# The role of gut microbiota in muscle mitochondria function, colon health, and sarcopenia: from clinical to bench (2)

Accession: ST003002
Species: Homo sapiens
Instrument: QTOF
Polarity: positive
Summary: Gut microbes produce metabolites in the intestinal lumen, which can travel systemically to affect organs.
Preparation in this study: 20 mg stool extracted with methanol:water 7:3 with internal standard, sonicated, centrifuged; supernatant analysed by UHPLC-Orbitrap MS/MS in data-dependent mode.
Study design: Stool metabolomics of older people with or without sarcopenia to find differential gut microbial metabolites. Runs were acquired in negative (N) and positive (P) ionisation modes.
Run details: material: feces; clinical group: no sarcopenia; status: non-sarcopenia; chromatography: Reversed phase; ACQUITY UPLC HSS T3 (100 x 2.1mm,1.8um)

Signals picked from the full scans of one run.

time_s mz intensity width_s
271 809.4 5.1e3 4
271 815.0 2.6e3 4
271 815.5 2.0e3 4
272 361.2 2.1e3 2
272 182.1 2.0e3 3
273 99.0 1.5e4 13
273 827.0 1.3e4 3
273 829.5 1.1e4 4
273 831.5 3.4e3 4
273 832.0 2.8e3 4
273 826.5 1.8e4 3
273 829.0 1.4e4 3
273 558.7 2.1e3 3
275 848.5 1.1e4 3
275 849.0 9.8e3 3
275 851.5 7.3e3 3
275 853.5 2.7e3 4
275 854.0 2.0e3 4
275 851.0 1.0e4 3
276 922.0 1.1e5 20
276 384.1 5.7e4 3
276 448.3 1.6e4 3
276 430.3 1.4e4 3
276 873.0 6.8e3 3
276 870.5 6.3e3 4
276 873.5 5.9e3 3
276 871.0 4.9e3 4
276 181.0 2.8e3 3
277 229.1 6.4e3 3
277 207.2 5.0e3 4
278 892.5 4.2e3 3
278 895.5 3.0e3 4
278 895.0 3.6e3 4
278 893.0 3.5e3 3
279 445.4 2.0e3 4
279 914.6 2.0e3 7
280 491.3 2.5e3 2
281 595.4 6.1e5 2
283 593.3 1.0e4 8
283 617.3 9.5e3 5
283 633.3 2.1e3 5
286 625.4 3.7e4 4
288 321.2 1.1e4 2
288 343.2 4.3e3 2
289 99.0 1.3e4 6
291 407.1 2.5e4 3
293 335.2 7.7e3 3
293 210.1 7.3e3 3
294 922.0 9.9e4 24
294 99.0 1.3e4 3
294 389.2 3.8e3 3
296 354.1 3.1e5 2
296 625.4 2.2e4 6
297 354.1 3.4e5 3
303 185.1 4.5e3 73
304 593.3 1.1e4 4
304 655.4 2.5e3 10
306 414.3 2.8e3 3
306 432.3 2.2e3 4
307 353.2 2.4e3 3
308 307.1 6.0e4 3
308 243.1 5.0e3 3
308 329.1 4.2e3 3
311 600.3 2.6e5 4
311 300.7 2.7e3 4
315 99.0 1.2e4 2
316 922.0 9.4e4 5
317 238.1 1.3e4 3
317 99.0 1.2e4 9
317 294.1 7.5e3 3
317 409.2 7.0e3 3
317 407.1 2.1e3 4
319 321.2 2.7e3 4
319 246.2 2.3e4 3
319 210.1 4.5e3 3
320 335.2 6.0e3 3
320 389.2 2.8e3 3
321 195.0 2.5e3 4
321 288.2 5.9e3 4
321 481.3 4.4e3 3
321 503.3 3.4e3 3
322 549.3 3.9e4 3
324 290.3 6.7e3 3
325 551.4 8.5e3 3
330 922.0 9.2e4 34
331 490.4 6.0e3 3
335 278.2 2.4e4 3
335 276.2 7.4e3 3
335 298.1 2.0e3 3
338 128.0 3.2e3 4
341 379.3 1.7e4 3
341 99.0 1.2e4 24
341 398.3 8.9e3 3
343 383.3 2.4e3 3
346 368.1 1.1e5 3
348 226.2 3.6e3 3
348 266.2 3.3e3 3
348 244.2 2.1e3 3
348 400.4 4.8e3 2
356 922.0 8.9e4 45
357 259.1 2.0e3 3
359 628.3 1.7e5 3
360 99.0 1.1e4 5
360 416.4 9.4e3 3
366 99.0 9.5e3 33
373 227.1 1.4e5 3
373 87.0 5.8e4 5
373 205.1 1.8e4 5
373 333.2 5.8e3 3
373 243.1 2.1e3 5
373 303.1 2.1e3 4
375 302.2 5.0e3 3
375 300.2 2.7e3 3
375 322.1 2.5e3 3
375 323.2 2.5e3 2
376 274.3 2.4e5 2
380 623.3 6.9e3 3
380 601.3 4.6e3 3
381 318.3 8.6e4 3
384 362.3 1.0e4 3
397 228.2 9.7e3 8
397 250.2 6.5e3 8
401 318.3 2.0e3 5
406 922.0 7.8e4 14
407 99.0 8.7e3 16
412 185.1 2.8e3 78
412 292.2 4.1e4 3
426 99.0 8.7e3 18
428 922.0 7.4e4 35
432 121.1 1.4e4 577
433 302.3 5.3e4 4
434 413.3 4.1e3 3
434 391.3 3.2e3 3
435 346.3 1.4e4 3
441 415.2 7.1e3 3
441 437.2 2.8e3 3
444 99.0 8.4e3 15
454 393.3 2.2e5 4
454 376.3 9.0e4 3
454 398.2 6.5e4 4
454 773.5 3.0e4 2
454 751.5 5.6e3 2
454 414.2 3.1e3 4
459 803.5 1.2e5 3
459 391.3 7.4e4 3
459 413.3 2.2e4 4
459 798.6 1.8e4 3
459 888.5 1.2e4 3
459 373.3 9.4e3 3
459 355.3 4.2e3 3
459 819.5 2.6e3 3
459 429.2 2.3e3 3
462 922.0 6.1e4 32
463 437.2 4.1e4 4
463 281.1 2.5e3 4
463 415.2 1.1e5 3
463 432.2 6.8e4 3
463 453.2 1.1e4 3
463 119.1 6.9e3 4
463 851.4 2.8e3 3
463 135.1 2.0e3 4
467 799.5 4.0e3 2
467 406.3 3.0e3 3
467 411.3 2.1e3 3
468 99.0 8.1e3 8
472 227.1 4.3e3 36
473 99.0 8.3e3 4
477 415.2 7.5e3 3
477 437.2 4.8e3 3
479 440.3 3.4e3 6
481 99.0 7.1e3 4
485 99.0 8.1e3 3
486 415.2 8.1e3 3
486 437.2 4.5e3 3
489 440.3 1.6e4 3
489 462.3 3.4e3 3
490 330.3 2.0e4 4
492 99.0 7.2e3 5
492 374.4 7.1e3 4
493 185.1 2.3e3 36
493 922.0 5.7e4 64
494 99.0 7.4e3 4
496 786.6 3.9e4 1
497 892.5 3.7e3 4
497 500.3 2.2e3 4
498 785.6 1.5e5 3
498 807.6 1.3e5 3
498 357.3 2.2e4 4
498 415.3 5.0e3 3
498 431.3 4.9e3 3
498 823.5 4.0e3 3
498 865.5 3.4e3 4
500 805.6 2.3e3 3
500 408.3 5.4e3 3
500 413.3 4.7e3 3
501 420.3 8.3e3 4
501 460.3 2.5e3 3
502 438.4 4.6e3 4
502 419.3 3.9e3 4
502 875.7 3.8e3 3
503 99.0 5.3e3 4
505 99.0 6.9e3 5
517 99.0 6.3e3 5
518 223.2 2.3e4 3
521 454.3 2.7e4 3
521 476.3 6.4e3 3
524 506.4 4.2e3 4
525 99.0 5.4e3 4
528 99.0 5.0e3 3
540 99.0 4.3e3 3
541 367.3 2.3e3 6
543 99.0 4.0e3 3
546 99.0 3.6e3 4
554 87.0 2.0e3 63
556 501.4 3.8e3 6
556 443.4 3.0e3 4
558 227.1 5.1e3 62
558 185.1 3.1e3 80
585 399.3 1.1e4 2
585 359.3 2.2e3 4
591 283.3 2.6e3 4
591 372.3 2.1e3 3
596 324.3 5.8e3 3
597 227.1 4.4e3 50
599 185.1 2.4e3 50
605 321.2 5.4e3 4
608 512.4 2.1e3 6
610 614.4 2.8e3 3
610 468.4 2.2e3 7
611 570.4 2.1e3 3
612 501.4 2.0e3 4
620 280.3 2.1e3 3
621 441.3 8.4e3 3
621 436.3 2.4e3 4
623 300.3 7.2e3 3
636 367.3 1.0e4 3
639 326.3 3.3e3 4
639 614.5 2.8e3 8
641 570.5 3.8e3 9
643 526.4 5.2e3 8
643 482.4 5.9e3 8
643 487.4 2.4e3 8
644 538.4 4.7e3 12
646 438.4 4.9e3 8
646 443.3 3.5e3 9
646 394.4 2.7e3 9
650 256.3 2.0e3 3
662 282.3 1.3e4 4
664 567.3 6.1e3 3
667 369.3 6.5e3 4
670 496.4 2.5e3 11
670 540.4 2.0e3 11
672 452.4 2.0e3 11
688 328.3 2.5e3 3
692 427.4 2.8e4 3
692 445.4 6.6e3 3
693 485.4 1.3e4 3
694 338.3 5.4e3 5
694 621.4 2.6e3 3
696 455.3 2.1e3 6
701 395.3 2.8e3 4
724 227.1 3.8e3 4
724 469.3 2.0e3 13
726 269.0 2.4e4 2
726 187.0 7.9e3 2
726 104.1 5.4e3 2
726 351.0 5.0e3 2
726 105.0 1.2e4 3
726 285.0 5.4e3 2
726 433.0 4.7e3 2
727 345.0 3.2e3 2
727 99.0 2.8e3 1
728 263.0 4.6e3 2
728 181.0 6.0e3 16
728 124.0 3.3e3 2
728 323.0 2.3e3 2
728 421.0 2.3e3 2
729 339.0 8.5e3 10
729 241.0 4.0e3 3
729 497.0 3.5e3 6
730 140.0 1.1e4 9
730 298.0 2.8e3 4
730 257.0 6.4e4 4
730 415.0 1.7e4 3
730 572.9 5.3e3 3
731 99.0 4.3e4 8
731 157.0 3.5e3 9
731 274.9 3.4e3 5
732 158.0 4.3e3 8
737 263.0 2.4e3 11
741 185.1 3.1e3 20
749 99.0 1.5e4 5
759 99.0 1.6e4 9
763 922.0 1.3e5 27
763 121.1 1.5e4 71
780 104.0 3.9e3 40
785 922.0 1.8e5 23
795 922.0 1.9e5 11
797 923.0 2.1e4 45
799 922.0 1.9e5 2
804 159.0 3.5e3 10
806 159.0 3.3e3 5
807 99.0 5.5e4 23
807 173.0 3.8e3 34
809 922.0 1.9e5 38
811 99.0 5.9e4 3
812 159.0 4.2e3 9
814 156.0 1.5e4 31
815 99.0 6.4e4 8
817 159.0 4.1e3 5
818 173.0 3.6e3 9
820 173.0 3.7e3 4
822 99.0 6.7e4 6
823 159.0 4.5e3 8
824 173.0 3.6e3 3
827 173.0 3.6e3 2
831 99.0 6.9e4 13
831 173.0 3.4e3 9
